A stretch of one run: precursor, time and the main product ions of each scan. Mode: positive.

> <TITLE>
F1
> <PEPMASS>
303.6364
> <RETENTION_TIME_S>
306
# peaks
89.0592/10000 | 77.0383/5757 | 62.9286/5674 | 71.0851/5210 | 67.0539/5151 | 91.0540/5146
70.0648/5029 | 81.0695/4404 | 73.0276/3914 | 69.0698/3831 | 79.0539/3284 | 60.0443/3088
95.0849/3020 | 93.0693/2605 | 133.0851/2551 | 87.0441/2537 | 64.9270/2499 | 105.0689/2129
85.1002/1934 | 83.0847/1826 | 88.0757/1821 | 60.0803/1780 | 123.0799/1764 | 107.0845/1635
133.0964/1488 | 65.0380/1436 | 71.0495/1400 | 72.0806/1332
$$$$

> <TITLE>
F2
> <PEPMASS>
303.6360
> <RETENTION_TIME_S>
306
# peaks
89.0594/10000 | 77.0382/5933 | 62.9287/5845 | 67.0538/5557 | 69.0695/4729 | 60.0444/4338
91.0538/4260 | 70.0653/3923 | 95.0848/3796 | 71.0855/3777 | 81.0697/3359 | 73.0277/3313
93.0693/3074 | 79.0540/2781 | 87.0436/2607 | 105.0694/2238 | 133.0866/2216 | 64.9266/2134
85.1010/2035 | 83.0852/1897 | 71.0484/1888 | 88.0750/1783 | 109.0997/1710 | 65.0384/1663
107.0846/1561 | 60.0801/1499 | 105.0335/1298 | 80.0535/1207
$$$$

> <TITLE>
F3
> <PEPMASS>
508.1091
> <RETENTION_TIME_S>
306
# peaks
89.0594/10000 | 62.9290/6274 | 77.0382/5347 | 67.0536/4109 | 69.0694/3938 | 81.0699/3853
91.0539/3811 | 70.0647/3665 | 79.0539/3474 | 71.0852/3416 | 60.0445/3137 | 95.0850/2861
73.0280/2817 | 64.9267/2598 | 87.0437/2554 | 133.0882/2510 | 88.0753/2385 | 93.0695/2047
65.0376/1770 | 83.0849/1740 | 60.0805/1584 | 73.0641/1560 | 105.0693/1531 | 123.0795/1425
85.1009/1371 | 71.0490/1346 | 107.0845/1221 | 109.1006/1210
$$$$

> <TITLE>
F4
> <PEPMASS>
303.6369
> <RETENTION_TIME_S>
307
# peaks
89.0592/10000 | 77.0381/5981 | 62.9285/5518 | 69.0695/4761 | 67.0539/4495 | 71.0847/4109
70.0649/3909 | 81.0694/3855 | 91.0540/3792 | 73.0282/3291 | 60.0441/3164 | 79.0538/2957
133.0860/2556 | 93.0688/2440 | 95.0853/2438 | 87.0437/2173 | 83.0850/2070 | 64.9269/1899
73.0643/1643 | 65.0383/1555 | 80.0542/1550 | 88.0754/1504 | 105.0694/1437 | 85.1004/1353
107.0833/1201 | 60.0804/1196 | 71.0488/1187 | 72.0813/1061
$$$$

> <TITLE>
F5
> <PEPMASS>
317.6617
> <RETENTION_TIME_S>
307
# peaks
89.0594/10000 | 77.0383/5186 | 62.9288/5020 | 60.0442/4390 | 67.0539/4102 | 81.0693/3477
71.0849/3281 | 69.0695/3259 | 91.0536/3093 | 70.0650/3076 | 95.0849/2737 | 79.0538/2678
87.0436/2498 | 93.0691/2283 | 133.0872/2208 | 73.0278/2019 | 107.0840/1869 | 64.9269/1736
83.0851/1660 | 105.0691/1603 | 71.0495/1530 | 88.0752/1479 | 85.1007/1476 | 65.0382/1210
109.0998/1193 | 73.0646/1130 | 119.0844/1074 | 60.0798/991
$$$$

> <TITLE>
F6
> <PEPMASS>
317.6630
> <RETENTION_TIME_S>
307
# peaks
89.0593/10000 | 62.9288/4519 | 77.0384/4307 | 71.0852/4214 | 69.0699/3987 | 67.0540/3850
70.0651/3601 | 60.0448/3296 | 81.0694/2915 | 133.0855/2747 | 91.0536/2720 | 79.0536/2700
95.0847/2612 | 87.0440/2424 | 93.0696/2194 | 64.9269/2186 | 73.0282/2118 | 105.0690/1854
88.0748/1733 | 71.0494/1614 | 83.0852/1550 | 133.0982/1481 | 109.1003/1472 | 60.0806/1459
65.0383/1444 | 107.0844/1428 | 85.1005/1313 | 119.0844/1244
$$$$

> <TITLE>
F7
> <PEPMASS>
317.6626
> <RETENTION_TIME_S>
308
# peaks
89.0593/10000 | 62.9285/5210 | 77.0380/4177 | 67.0536/4104 | 69.0698/3953 | 81.0691/3875
60.0438/3525 | 95.0853/3438 | 70.0653/3394 | 91.0537/3271 | 79.0541/3167 | 71.0854/2959
73.0279/2678 | 133.0879/2522 | 83.0855/2352 | 87.0440/2249 | 64.9263/2213 | 93.0689/2202
65.0385/1896 | 115.0526/1636 | 109.1001/1608 | 60.0808/1569 | 105.0694/1539 | 119.0851/1465
85.1007/1460 | 88.0749/1458 | 71.0486/1345 | 117.0680/1313
$$$$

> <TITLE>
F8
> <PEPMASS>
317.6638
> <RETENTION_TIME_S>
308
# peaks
89.0596/10000 | 62.9286/4648 | 77.0381/4417 | 67.0537/4016 | 60.0446/3591 | 81.0694/3267
91.0537/3262 | 69.0696/3083 | 79.0538/2913 | 71.0850/2479 | 87.0437/2349 | 70.0648/2235
95.0854/2059 | 65.0384/1940 | 73.0282/1908 | 64.9266/1827 | 133.0869/1760 | 88.0757/1742
83.0851/1626 | 93.0687/1582 | 109.1000/1415 | 71.0487/1399 | 119.0847/1250 | 107.0846/1249
105.0691/1198 | 115.0533/1053 | 73.0640/1005 | 123.0796/943
$$$$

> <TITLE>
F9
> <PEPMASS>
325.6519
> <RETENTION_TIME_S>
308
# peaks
89.0594/10000 | 62.9286/4902 | 67.0541/3835 | 91.0534/3228 | 77.0384/3174 | 81.0693/3169
69.0696/3096 | 71.0852/2886 | 70.0652/2773 | 95.0848/2590 | 88.0753/2347 | 60.0444/2233
87.0442/2155 | 73.0283/2100 | 64.9266/1978 | 79.0538/1973 | 133.0853/1799 | 65.0383/1791
107.0846/1660 | 93.0695/1488 | 105.0686/1394 | 83.0847/1294 | 109.1003/1193 | 97.0644/1163
85.1010/1125 | 119.0842/1125 | 60.0805/1055 | 71.0486/1024
$$$$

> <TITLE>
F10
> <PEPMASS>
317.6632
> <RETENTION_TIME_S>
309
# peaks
89.0594/10000 | 62.9285/4673 | 67.0538/4011 | 81.0695/3752 | 77.0380/3508 | 70.0648/3406
69.0696/3340 | 60.0444/3330 | 91.0536/3262 | 71.0850/3022 | 95.0847/2546 | 87.0439/2472
79.0535/2456 | 133.0863/2327 | 83.0852/2061 | 73.0280/2037 | 64.9267/1913 | 93.0693/1724
65.0385/1670 | 109.1008/1581 | 71.0489/1400 | 85.1010/1357 | 105.0694/1345 | 88.0758/1327
119.0846/1239 | 60.0804/1222 | 107.0845/1161 | 73.0642/1077
$$$$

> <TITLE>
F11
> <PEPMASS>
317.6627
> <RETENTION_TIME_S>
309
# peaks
89.0594/10000 | 62.9288/4624 | 67.0539/3669 | 91.0534/3367 | 60.0446/3167 | 71.0849/3054
77.0382/3010 | 69.0696/2993 | 70.0648/2937 | 79.0536/2930 | 81.0692/2798 | 95.0845/2471
87.0436/2465 | 93.0694/2120 | 73.0280/1893 | 64.9268/1890 | 83.0847/1842 | 109.1000/1644
105.0689/1622 | 133.0852/1581 | 65.0380/1558 | 71.0481/1498 | 85.1006/1278 | 107.0841/1239
88.0747/1191 | 60.0807/1158 | 123.0801/1158 | 80.0532/931
$$$$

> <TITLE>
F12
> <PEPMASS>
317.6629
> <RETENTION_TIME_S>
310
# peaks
89.0594/10000 | 62.9289/3320 | 67.0541/3318 | 91.0538/3191 | 60.0445/3118 | 70.0648/2913
77.0380/2856 | 69.0694/2610 | 71.0851/2607 | 81.0694/2576 | 73.0281/1906 | 87.0437/1755
79.0538/1725 | 65.0382/1708 | 133.0854/1691 | 95.0852/1672 | 83.0851/1594 | 93.0693/1531
64.9267/1454 | 71.0491/1321 | 105.0690/1283 | 85.1011/1172 | 109.1005/1063 | 115.0534/971
119.0839/930 | 107.0850/907 | 97.1000/890 | 88.0753/886
$$$$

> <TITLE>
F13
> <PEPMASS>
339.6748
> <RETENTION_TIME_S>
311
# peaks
89.0594/10000 | 62.9286/4382 | 69.0697/3560 | 77.0381/3335 | 81.0695/3091 | 71.0851/2998
60.0443/2917 | 95.0846/2866 | 67.0536/2793 | 91.0536/2720 | 70.0649/2487 | 87.0438/2252
65.0384/1920 | 133.0856/1882 | 73.0647/1705 | 64.9269/1675 | 79.0539/1517 | 71.0489/1508
73.0277/1506 | 88.0750/1454 | 85.1005/1359 | 107.0845/1353 | 93.0688/1344 | 119.0845/1267
83.0853/1266 | 60.0810/1104 | 105.0697/1058 | 109.1010/988
$$$$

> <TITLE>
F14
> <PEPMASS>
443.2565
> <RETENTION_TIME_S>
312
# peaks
89.0595/10000 | 62.9288/4087 | 67.0540/3027 | 77.0381/3020 | 91.0537/2915 | 71.0855/2881
69.0699/2720 | 60.0445/2401 | 70.0648/2338 | 81.0695/2235 | 95.0848/2157 | 79.0537/2146
65.0384/2002 | 87.0434/1897 | 133.0861/1853 | 93.0697/1758 | 85.1005/1744 | 64.9267/1582
73.0280/1577 | 83.0847/1290 | 73.0649/1201 | 107.0845/1166 | 105.0693/1143 | 184.0724/1096
60.0811/1046 | 88.0746/955 | 69.0334/915 | 71.0491/861
$$$$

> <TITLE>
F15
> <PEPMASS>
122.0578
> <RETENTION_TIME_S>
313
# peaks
89.0593/10000 | 71.0856/3960 | 62.9287/3765 | 67.0538/3584 | 77.0383/2991 | 91.0538/2866
60.0442/2864 | 81.0694/2783 | 69.0695/2483 | 70.0648/2169 | 65.0379/2103 | 87.0433/2000
95.0850/1989 | 85.1005/1567 | 64.9270/1555 | 73.0285/1514 | 83.0849/1445 | 105.0692/1389
73.0643/1378 | 109.0998/1326 | 79.0535/1276 | 93.0685/1168 | 71.0493/1147 | 107.0834/1035
80.0516/862 | 88.0744/818 | 60.0805/805 | 109.0646/760
$$$$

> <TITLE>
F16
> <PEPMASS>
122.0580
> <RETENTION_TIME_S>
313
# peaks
89.0593/10000 | 71.0850/3606 | 62.9286/3269 | 77.0379/3184 | 60.0442/3000 | 67.0538/2988
91.0533/2832 | 69.0694/2751 | 81.0693/2686 | 95.0848/2336 | 70.0650/2275 | 64.9270/1926
65.0382/1848 | 87.0435/1774 | 73.0284/1709 | 79.0534/1704 | 83.0850/1511 | 93.0695/1487
105.0695/1215 | 85.1011/1195 | 80.0529/1180 | 109.1008/1140 | 107.0850/1113 | 71.0487/978
73.0650/964 | 60.0808/900 | 119.0847/836 | 68.0505/746
$$$$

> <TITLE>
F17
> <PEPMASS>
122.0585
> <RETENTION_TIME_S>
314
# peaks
89.0595/10000 | 62.9285/3970 | 77.0382/3528 | 67.0540/2751 | 69.0697/2686 | 71.0853/2642
65.0383/2507 | 60.0445/2478 | 95.0854/2405 | 91.0543/2357 | 70.0647/2260 | 81.0693/2113
79.0543/1776 | 87.0435/1561 | 109.1002/1538 | 73.0278/1445 | 93.0689/1400 | 64.9268/1375
85.1004/1364 | 60.0801/1337 | 105.0686/1100 | 83.0856/959 | 71.0491/955 | 88.0759/867
97.0993/741 | 107.0846/741 | 73.0651/740 | 69.0325/649
$$$$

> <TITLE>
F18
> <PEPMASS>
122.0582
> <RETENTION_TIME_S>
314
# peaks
89.0592/10000 | 62.9287/4062 | 71.0848/3896 | 67.0539/3567 | 77.0380/3008 | 81.0697/2932
69.0692/2903 | 91.0536/2830 | 65.0383/2605 | 79.0538/2467 | 95.0849/2443 | 60.0448/2389
64.9272/2079 | 70.0649/1986 | 93.0691/1882 | 85.1005/1714 | 87.0436/1646 | 105.0699/1536
73.0648/1532 | 83.0853/1489 | 73.0283/1388 | 71.0487/1268 | 88.0753/1186 | 107.0844/1075
60.0806/1059 | 109.1017/1057 | 99.0447/936 | 83.0497/830
$$$$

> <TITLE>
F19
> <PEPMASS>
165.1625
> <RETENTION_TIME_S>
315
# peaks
89.0596/10000 | 67.0539/4487 | 62.9286/4390 | 77.0382/4087 | 65.0378/3289 | 71.0855/3220
69.0697/3110 | 133.0861/2832 | 91.0539/2764 | 81.0693/2495 | 70.0649/2445 | 87.0431/2400
95.0850/2312 | 79.0540/2126 | 73.0280/2079 | 60.0448/2054 | 93.0694/1926 | 64.9268/1899
83.0846/1852 | 73.0644/1542 | 105.0696/1418 | 107.0845/1213 | 123.0800/1183 | 109.1004/1165
85.1009/1165 | 60.0809/1060 | 80.0523/1036 | 88.0753/1036
$$$$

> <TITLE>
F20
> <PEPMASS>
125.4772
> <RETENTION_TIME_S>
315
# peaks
89.0594/10000 | 62.9287/5332 | 77.0381/4023 | 67.0536/3623 | 91.0541/3572 | 71.0852/3413
65.0385/3315 | 81.0695/3096 | 69.0694/3093 | 87.0441/2405 | 95.0850/2312 | 70.0651/2230
79.0543/2213 | 73.0282/2050 | 60.0442/1979 | 93.0687/1813 | 64.9265/1737 | 105.0692/1735
109.1005/1570 | 83.0849/1281 | 85.1010/1208 | 60.0809/1109 | 71.0487/1069 | 73.0644/1045
88.0761/1035 | 123.0802/1032 | 80.0521/961 | 121.0995/961
$$$$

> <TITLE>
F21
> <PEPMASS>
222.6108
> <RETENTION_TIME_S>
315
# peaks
89.0595/10000 | 62.9288/3894 | 67.0535/3572 | 77.0381/3135 | 81.0695/3101 | 69.0695/2935
71.0853/2913 | 65.0384/2893 | 91.0540/2360 | 87.0439/2227 | 133.0862/2212 | 95.0849/2087
60.0447/1959 | 70.0658/1841 | 73.0282/1758 | 64.9272/1660 | 93.0697/1593 | 105.0694/1564
85.1007/1509 | 79.0537/1481 | 83.0850/1356 | 107.0848/1116 | 109.1007/1112 | 60.0804/1085
73.0644/1047 | 88.0750/961 | 119.0854/954 | 80.0531/947
$$$$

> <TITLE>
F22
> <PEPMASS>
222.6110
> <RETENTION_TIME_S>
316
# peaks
89.0595/10000 | 67.0538/4429 | 71.0856/4333 | 62.9286/4199 | 77.0381/3643 | 69.0696/3247
65.0391/2986 | 81.0697/2805 | 91.0538/2761 | 133.0856/2627 | 60.0447/2352 | 73.0280/2184
87.0435/2175 | 70.0654/2021 | 64.9268/1863 | 95.0852/1802 | 93.0690/1799 | 79.0540/1621
85.1009/1614 | 71.0493/1357 | 83.0852/1328 | 109.1003/1267 | 80.0525/1200 | 73.0639/1130
107.0854/1103 | 119.0843/1007 | 88.0750/997 | 123.0801/980
$$$$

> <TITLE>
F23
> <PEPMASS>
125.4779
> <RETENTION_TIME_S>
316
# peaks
89.0594/10000 | 62.9285/4353 | 77.0380/4067 | 67.0540/3501 | 69.0693/3303 | 65.0381/3257
91.0542/3228 | 71.0851/3047 | 81.0697/3008 | 95.0848/2971 | 87.0437/2703 | 79.0537/2600
70.0652/2413 | 60.0446/2216 | 64.9269/1991 | 93.0696/1985 | 105.0696/1737 | 83.0851/1591
109.1005/1555 | 73.0282/1515 | 107.0836/1368 | 60.0802/1215 | 85.1008/1166 | 71.0485/1096
63.0227/1034 | 73.0643/992 | 88.0748/930 | 121.1004/884
$$$$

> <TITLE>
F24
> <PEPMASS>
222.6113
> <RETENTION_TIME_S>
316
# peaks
89.0591/10000 | 62.9288/4451 | 91.0537/4180 | 81.0693/3921 | 67.0537/3613 | 69.0696/3228
77.0382/3164 | 65.0378/3147 | 60.0443/3005 | 87.0432/2837 | 79.0536/2822 | 133.0863/2764
70.0653/2578 | 71.0851/2549 | 95.0850/2478 | 64.9265/1949 | 105.0689/1941 | 93.0688/1807
73.0275/1720 | 83.0850/1720 | 85.1004/1702 | 109.1007/1399 | 71.0479/1371 | 80.0525/1329
107.0846/1309 | 88.0755/1182 | 184.0724/1151 | 60.0804/1132
$$$$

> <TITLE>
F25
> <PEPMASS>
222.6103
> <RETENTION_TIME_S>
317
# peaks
89.0595/10000 | 62.9288/3481 | 81.0691/3315 | 67.0534/3215 | 65.0382/2952 | 91.0539/2947
77.0378/2888 | 69.0693/2642 | 133.0857/2537 | 71.0852/2358 | 60.0439/2231 | 79.0540/2200
87.0437/1951 | 95.0850/1946 | 73.0282/1907 | 70.0647/1744 | 64.9267/1685 | 93.0689/1539
105.0688/1488 | 85.1005/1234 | 60.0809/1186 | 71.0488/1154 | 109.1007/1145 | 73.0639/1044
107.0845/1033 | 83.0845/1014 | 88.0761/928 | 184.0728/917
$$$$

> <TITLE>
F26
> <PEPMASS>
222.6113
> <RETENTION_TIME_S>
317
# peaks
89.0594/10000 | 62.9285/4277 | 67.0538/3413 | 77.0383/3296 | 69.0698/2976 | 65.0382/2688
81.0694/2666 | 79.0539/2620 | 91.0538/2607 | 71.0852/2213 | 87.0437/2184 | 133.0852/2140
95.0854/2051 | 70.0650/1888 | 60.0449/1653 | 105.0685/1621 | 107.0847/1537 | 64.9265/1494
73.0282/1379 | 73.0642/1328 | 93.0690/1324 | 83.0846/1318 | 85.1014/1293 | 109.1004/1135
71.0490/1085 | 121.0996/1019 | 60.0806/999 | 123.0801/977
$$$$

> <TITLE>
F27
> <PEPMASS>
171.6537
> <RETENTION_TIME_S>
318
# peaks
89.0592/10000 | 62.9286/4426 | 67.0537/3552 | 77.0379/3406 | 69.0697/3259 | 91.0539/3071
81.0694/2795 | 79.0536/2756 | 65.0379/2744 | 71.0852/2634 | 95.0847/2484 | 70.0648/2445
87.0434/2285 | 64.9267/2064 | 133.0863/1948 | 60.0448/1766 | 73.0281/1765 | 93.0688/1672
109.1002/1572 | 105.0686/1376 | 83.0854/1328 | 85.1007/1260 | 71.0486/1143 | 121.0994/1057
107.0842/1025 | 80.0512/1005 | 123.0798/1004 | 60.0806/993
$$$$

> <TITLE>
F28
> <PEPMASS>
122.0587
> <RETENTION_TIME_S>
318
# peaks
89.0594/10000 | 62.9287/4648 | 65.0383/3784 | 69.0694/3760 | 77.0379/3711 | 91.0538/3582
67.0543/3474 | 71.0852/3098 | 95.0849/3040 | 81.0696/3010 | 79.0538/2678 | 83.0848/2197
70.0651/2184 | 87.0434/2167 | 93.0685/2024 | 105.0696/1774 | 107.0845/1742 | 119.0849/1689
64.9269/1615 | 85.1006/1443 | 73.0280/1439 | 71.0490/1392 | 115.0537/1240 | 69.0337/1082
88.0750/1074 | 60.0801/1068 | 73.0657/1059 | 109.1009/1036
$$$$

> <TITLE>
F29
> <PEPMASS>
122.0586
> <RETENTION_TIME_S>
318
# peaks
89.0593/10000 | 62.9288/4468 | 91.0541/3921 | 67.0538/3884 | 77.0381/3735 | 81.0693/3225
65.0381/3191 | 71.0854/3191 | 79.0537/3076 | 95.0848/2861 | 69.0691/2688 | 70.0651/2593
87.0436/2106 | 105.0688/1980 | 93.0692/1969 | 73.0279/1707 | 64.9265/1702 | 109.1004/1685
83.0853/1490 | 71.0485/1453 | 60.0809/1371 | 119.0846/1321 | 60.0452/1315 | 80.0519/1294
73.0650/1263 | 88.0749/1171 | 85.1004/1133 | 107.0842/1014
$$$$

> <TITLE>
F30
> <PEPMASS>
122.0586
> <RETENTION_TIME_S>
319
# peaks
89.0593/10000 | 62.9287/6855 | 67.0540/4526 | 81.0693/4458 | 91.0539/4333 | 77.0383/4126
79.0535/3882 | 65.0379/3577 | 70.0651/3384 | 69.0695/3044 | 71.0850/2996 | 64.9266/2491
87.0441/2421 | 60.0807/2329 | 95.0851/2321 | 60.0439/2300 | 71.0485/2218 | 93.0690/2202
73.0285/2092 | 109.0999/2046 | 105.0693/1866 | 85.1007/1627 | 83.0851/1505 | 115.0531/1504
73.0651/1443 | 88.0749/1384 | 107.0852/1343 | 119.0841/1339
$$$$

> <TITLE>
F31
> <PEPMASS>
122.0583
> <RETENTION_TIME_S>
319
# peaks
89.0590/10000 | 67.0538/5493 | 77.0383/3923 | 69.0696/3813 | 62.9286/3704 | 91.0536/3657
65.0382/3586 | 81.0694/3481 | 95.0848/3450 | 70.0651/3328 | 71.0851/2786 | 73.0280/2505
87.0435/2373 | 83.0845/2238 | 79.0535/2218 | 64.9267/1884 | 93.0695/1851 | 60.0437/1832
105.0697/1760 | 107.0846/1656 | 109.1010/1594 | 60.0808/1342 | 73.0642/1318 | 88.0756/1316
85.1007/1290 | 119.0837/1151 | 97.0640/1064 | 111.0794/1009
$$$$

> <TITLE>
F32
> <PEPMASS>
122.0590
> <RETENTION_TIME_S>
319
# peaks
89.0593/10000 | 62.9288/6191 | 67.0537/5127 | 91.0538/4685 | 77.0382/4543 | 81.0696/4143
95.0847/3638 | 65.0384/3596 | 69.0698/3184 | 79.0538/3047 | 71.0855/2773 | 87.0432/2632
93.0692/2581 | 73.0276/2568 | 64.9267/2289 | 70.0645/2274 | 109.1007/2231 | 83.0847/2180
105.0695/2080 | 85.1004/1947 | 73.0666/1792 | 119.0844/1654 | 71.0486/1438 | 60.0805/1415
107.0845/1182 | 80.0534/1132 | 60.0448/1088 | 94.0651/994
$$$$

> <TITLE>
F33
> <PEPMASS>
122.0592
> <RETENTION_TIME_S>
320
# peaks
89.0593/10000 | 62.9284/5054 | 67.0538/5039 | 81.0693/4514 | 91.0539/4319 | 69.0692/3894
65.0385/3740 | 77.0385/3674 | 95.0848/3567 | 93.0693/2917 | 79.0537/2900 | 71.0853/2874
70.0646/2578 | 87.0434/2458 | 83.0848/2322 | 107.0846/2161 | 73.0281/2118 | 64.9266/2104
60.0801/1880 | 105.0697/1689 | 71.0483/1472 | 60.0456/1425 | 85.1009/1371 | 109.1002/1332
115.0537/1289 | 119.0844/1254 | 88.0756/1193 | 97.0661/956
$$$$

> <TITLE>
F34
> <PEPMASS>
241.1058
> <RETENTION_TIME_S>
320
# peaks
89.0595/10000 | 62.9287/4971 | 91.0539/4785 | 77.0382/4666 | 67.0539/4587 | 95.0847/3708
81.0692/3569 | 79.0539/3452 | 65.0381/3442 | 69.0694/3147 | 73.0282/2659 | 70.0652/2646
133.0862/2549 | 64.9270/2522 | 71.0853/2491 | 87.0438/2142 | 83.0853/1898 | 93.0695/1846
107.0843/1807 | 109.1006/1757 | 105.0686/1659 | 88.0746/1532 | 71.0493/1392 | 85.1003/1301
184.0720/1287 | 60.0805/1222 | 121.0992/1190 | 115.0541/1188
$$$$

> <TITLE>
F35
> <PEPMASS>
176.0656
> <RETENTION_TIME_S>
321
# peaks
89.0593/10000 | 67.0537/5107 | 62.9289/4473 | 69.0695/4243 | 91.0535/4106 | 77.0383/3765
81.0691/3674 | 65.0384/3433 | 71.0854/3284 | 95.0849/3264 | 70.0657/2397 | 93.0692/2339
133.0857/2307 | 87.0434/2257 | 64.9269/2249 | 79.0533/2235 | 107.0850/2006 | 73.0281/1857
73.0642/1840 | 109.1005/1791 | 60.0449/1702 | 71.0480/1575 | 83.0850/1450 | 105.0683/1447
131.0843/1312 | 97.0654/1245 | 60.0802/1237 | 119.0844/1179
$$$$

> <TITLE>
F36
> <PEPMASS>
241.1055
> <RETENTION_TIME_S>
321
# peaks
89.0592/10000 | 62.9285/6509 | 67.0540/5552 | 91.0537/4460 | 77.0386/4412 | 69.0697/4316
95.0847/4216 | 81.0693/4199 | 65.0382/3755 | 79.0536/3718 | 87.0440/3479 | 71.0854/3428
70.0651/3289 | 64.9267/3123 | 133.0868/2678 | 73.0285/2432 | 83.0844/2295 | 93.0687/2278
105.0693/2115 | 109.0997/1896 | 131.0834/1749 | 107.0846/1716 | 60.0807/1641 | 97.0644/1606
119.0842/1499 | 80.0511/1467 | 71.0487/1428 | 117.0687/1407
$$$$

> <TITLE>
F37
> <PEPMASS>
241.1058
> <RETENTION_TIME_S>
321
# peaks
89.0593/10000 | 62.9286/5718 | 67.0535/5557 | 81.0693/5171 | 95.0849/5024 | 77.0381/4678
79.0537/4287 | 69.0693/3926 | 64.9268/3438 | 71.0853/3342 | 91.0541/3267 | 65.0381/2942
133.0859/2737 | 70.0652/2686 | 87.0438/2612 | 93.0694/2573 | 109.1002/2520 | 83.0855/2477
73.0280/2097 | 71.0492/2015 | 105.0689/1997 | 121.0991/1879 | 123.0801/1678 | 131.0838/1542
60.0803/1525 | 184.0726/1519 | 86.0955/1416 | 60.0549/1410
$$$$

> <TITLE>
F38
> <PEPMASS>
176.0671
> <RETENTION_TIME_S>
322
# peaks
89.0591/10000 | 67.0537/6646 | 62.9287/5928 | 81.0694/5737 | 69.0691/4875 | 77.0380/4685
79.0539/4441 | 70.0654/3413 | 91.0537/3340 | 71.0852/3005 | 95.0847/2944 | 105.0690/2754
87.0442/2661 | 64.9267/2656 | 65.0380/2625 | 133.0863/2534 | 83.0856/2487 | 93.0692/2341
73.0281/2327 | 109.0997/2290 | 71.0485/2067 | 60.0805/1566 | 60.0446/1523 | 107.0853/1501
131.0849/1415 | 121.1015/1385 | 88.0748/1377 | 123.0800/1294
$$$$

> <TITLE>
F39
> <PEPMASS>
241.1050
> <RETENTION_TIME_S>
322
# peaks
89.0593/10000 | 81.0694/5498 | 67.0537/5088 | 91.0538/4885 | 62.9287/4644 | 69.0698/4380
79.0539/4114 | 77.0378/3796 | 95.0847/3059 | 73.0283/2690 | 65.0379/2585 | 87.0436/2563
70.0648/2385 | 133.0864/2346 | 93.0692/2344 | 64.9267/2267 | 71.0854/2183 | 83.0849/1825
71.0493/1598 | 60.0802/1586 | 109.1002/1576 | 184.0724/1520 | 85.1007/1514 | 105.0691/1471
107.0845/1388 | 131.0839/1372 | 97.0642/1327 | 119.0845/1288
$$$$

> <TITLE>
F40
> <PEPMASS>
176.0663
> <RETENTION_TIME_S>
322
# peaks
89.0593/10000 | 62.9285/5835 | 81.0695/5161 | 67.0536/4817 | 77.0380/4690 | 69.0692/4517
91.0539/4194 | 95.0848/3931 | 79.0539/3369 | 93.0694/3013 | 133.0859/2837 | 71.0854/2754
70.0654/2739 | 87.0438/2505 | 64.9263/2389 | 109.1006/2368 | 65.0381/2284 | 71.0491/1813
83.0855/1797 | 105.0690/1738 | 73.0279/1700 | 119.0846/1639 | 107.0847/1345 | 85.1009/1248
121.0996/1193 | 123.0811/1191 | 60.0446/1105 | 97.1012/1085
$$$$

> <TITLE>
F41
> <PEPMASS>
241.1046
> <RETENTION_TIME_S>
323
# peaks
89.0594/10000 | 67.0538/7554 | 81.0697/5840 | 77.0385/4551 | 69.0695/4475 | 95.0847/4438
62.9286/4414 | 91.0538/3669 | 79.0542/3623 | 93.0694/3018 | 87.0434/2742 | 70.0651/2676
64.9265/2559 | 71.0847/2385 | 109.1001/2336 | 65.0384/2184 | 133.0868/1959 | 60.0801/1820
73.0280/1787 | 83.0855/1725 | 105.0689/1580 | 131.0842/1383 | 119.0851/1362 | 88.0747/1359
123.0807/1318 | 184.0723/1311 | 80.0515/1266 | 107.0853/1224
$$$$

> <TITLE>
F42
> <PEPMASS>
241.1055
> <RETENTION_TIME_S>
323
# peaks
89.0593/10000 | 67.0537/7378 | 81.0696/6387 | 69.0692/5801 | 62.9287/5771 | 91.0535/5112
77.0381/4568 | 95.0851/4375 | 79.0536/4028 | 70.0654/3174 | 87.0433/2864 | 65.0383/2649
93.0691/2590 | 71.0851/2457 | 64.9266/2366 | 133.0877/2264 | 73.0276/2239 | 83.0852/1898
109.1007/1884 | 105.0691/1838 | 60.0802/1725 | 131.0834/1632 | 107.0843/1487 | 88.0748/1434
184.0735/1333 | 60.0441/1320 | 119.0851/1285 | 71.0490/1242
$$$$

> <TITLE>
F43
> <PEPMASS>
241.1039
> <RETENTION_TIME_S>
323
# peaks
89.0593/10000 | 67.0537/7183 | 69.0698/6709 | 81.0696/6401 | 62.9287/5518 | 95.0849/5220
91.0536/4395 | 79.0541/4336 | 77.0384/3594 | 71.0849/3113 | 93.0692/2976 | 105.0691/2482
73.0274/2397 | 65.0381/2208 | 87.0439/2146 | 64.9271/2102 | 60.0809/2070 | 109.0998/2041
70.0652/1970 | 107.0845/1969 | 133.0855/1947 | 83.0850/1841 | 71.0489/1766 | 184.0718/1511
119.0848/1392 | 97.0667/1227 | 88.0752/1183 | 80.0523/1123
$$$$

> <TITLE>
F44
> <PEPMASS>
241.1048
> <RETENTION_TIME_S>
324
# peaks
89.0594/10000 | 67.0540/9492 | 81.0692/6592 | 69.0694/5854 | 95.0849/5244 | 91.0536/4944
62.9286/4878 | 79.0538/4204 | 77.0384/3806 | 71.0852/3008 | 65.0383/2649 | 133.0862/2593
87.0436/2520 | 93.0693/2510 | 64.9269/2473 | 70.0654/2429 | 73.0284/2421 | 105.0690/2203
60.0805/1836 | 109.1004/1686 | 104.1067/1620 | 71.0491/1614 | 107.0851/1486 | 131.0852/1437
83.0851/1387 | 184.0723/1335 | 88.0746/1257 | 115.0543/1212
$$$$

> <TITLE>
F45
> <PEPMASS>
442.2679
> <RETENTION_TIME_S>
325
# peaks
89.0593/10000 | 67.0538/9014 | 81.0697/5830 | 62.9284/5596 | 69.0691/5425 | 95.0848/5352
77.0385/5000 | 91.0536/4197 | 79.0540/3228 | 93.0691/3174 | 133.0863/3003 | 87.0436/2947
73.0281/2529 | 71.0853/2515 | 60.0805/2355 | 64.9263/2345 | 109.0999/2245 | 65.0382/2159
105.0689/2052 | 71.0492/2043 | 83.0852/1987 | 184.0723/1979 | 70.0654/1938 | 104.1062/1870
107.0843/1780 | 123.0803/1683 | 97.0648/1624 | 86.0957/1533
$$$$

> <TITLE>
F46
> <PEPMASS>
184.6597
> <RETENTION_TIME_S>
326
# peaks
89.0593/10000 | 62.9286/6592 | 67.0536/6021 | 81.0694/5205 | 69.0696/5015 | 91.0538/4917
77.0384/4788 | 79.0537/4250 | 95.0847/3696 | 93.0697/3340 | 70.0647/3218 | 83.0845/3035
71.0850/2966 | 133.0858/2563 | 73.0277/2517 | 64.9265/2416 | 109.1003/2365 | 107.0842/2313
87.0437/2264 | 60.0440/2173 | 60.0801/2047 | 105.0694/1957 | 73.0640/1910 | 104.1070/1882
80.0510/1830 | 119.0838/1735 | 65.0382/1661 | 71.0486/1561
$$$$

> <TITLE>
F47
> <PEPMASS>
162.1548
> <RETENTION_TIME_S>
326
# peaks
89.0594/10000 | 62.9288/6987 | 81.0697/6343 | 67.0539/6123 | 69.0694/4912 | 77.0383/4514
91.0538/4326 | 79.0538/4197 | 95.0846/3613 | 71.0852/3403 | 87.0432/3152 | 70.0651/3059
64.9267/2974 | 83.0855/2517 | 109.0999/2427 | 93.0691/2311 | 107.0849/2224 | 73.0279/2161
133.0861/2063 | 88.0747/2061 | 105.0688/1990 | 71.0482/1934 | 104.1064/1748 | 65.0385/1713
119.0844/1686 | 80.0500/1619 | 60.0810/1467 | 85.1013/1461
$$$$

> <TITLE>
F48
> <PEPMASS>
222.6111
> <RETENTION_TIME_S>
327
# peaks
89.0591/10000 | 62.9285/7622 | 67.0536/6509 | 77.0383/5015 | 69.0687/4683 | 81.0698/4585
91.0536/4392 | 79.0541/4028 | 95.0851/3550 | 64.9270/3523 | 133.0854/3149 | 93.0689/3083
109.1004/2769 | 105.0692/2761 | 87.0438/2666 | 73.0282/2600 | 83.0852/2537 | 71.0852/2534
70.0646/2517 | 107.0839/2198 | 119.0851/2083 | 60.0808/2072 | 65.0380/2058 | 71.0487/1899
80.0530/1869 | 60.0449/1588 | 85.1008/1497 | 60.0541/1407
$$$$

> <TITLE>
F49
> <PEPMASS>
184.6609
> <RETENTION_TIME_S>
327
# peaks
89.0591/10000 | 62.9286/6372 | 67.0538/5996 | 81.0694/4631 | 77.0383/4578 | 69.0696/4539
91.0540/4253 | 95.0847/4150 | 70.0652/3770 | 79.0539/3267 | 87.0443/3218 | 73.0281/2974
64.9266/2795 | 65.0383/2559 | 93.0692/2462 | 60.0805/2441 | 133.0855/2371 | 109.1007/2146
71.0846/2031 | 83.0850/1985 | 119.0836/1959 | 71.0490/1947 | 107.0845/1920 | 105.0687/1797
80.0533/1503 | 60.0441/1443 | 133.0988/1389 | 123.0798/1266
$$$$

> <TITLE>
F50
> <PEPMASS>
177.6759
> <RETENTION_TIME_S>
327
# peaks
89.0593/10000 | 62.9284/6392 | 67.0535/5010 | 81.0693/4875 | 77.0380/4602 | 71.0852/4175
91.0541/4026 | 69.0696/3716 | 79.0539/3521 | 95.0847/3462 | 70.0647/2737 | 64.9266/2615
133.0851/2517 | 73.0280/2505 | 93.0686/2267 | 87.0436/2178 | 71.0483/2041 | 65.0383/1929
107.0846/1807 | 80.0513/1775 | 109.1005/1765 | 60.0440/1709 | 60.0805/1583 | 119.0848/1583
133.0970/1583 | 123.0805/1578 | 83.0853/1559 | 105.0692/1469
$$$$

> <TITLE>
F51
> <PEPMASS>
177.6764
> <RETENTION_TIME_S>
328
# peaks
89.0594/10000 | 62.9285/8037 | 77.0383/5977 | 67.0536/5308 | 69.0692/4946 | 91.0539/3962
81.0694/3706 | 70.0651/3689 | 87.0432/3621 | 79.0531/3496 | 95.0848/3462 | 64.9267/3345
73.0281/3237 | 71.0851/2991 | 83.0849/2629 | 93.0693/2561 | 60.0802/2312 | 123.0805/2200
65.0383/2185 | 109.1003/2169 | 107.0844/1978 | 133.0849/1907 | 71.0487/1827 | 105.0692/1799
88.0746/1763 | 80.0497/1675 | 73.0641/1652 | 133.0987/1624
$$$$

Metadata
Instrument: 6540 Q-TOF LC/MS
Preparation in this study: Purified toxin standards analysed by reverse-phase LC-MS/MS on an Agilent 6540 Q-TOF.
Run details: material: azaspiracid AZA-4; run type: standard
Study: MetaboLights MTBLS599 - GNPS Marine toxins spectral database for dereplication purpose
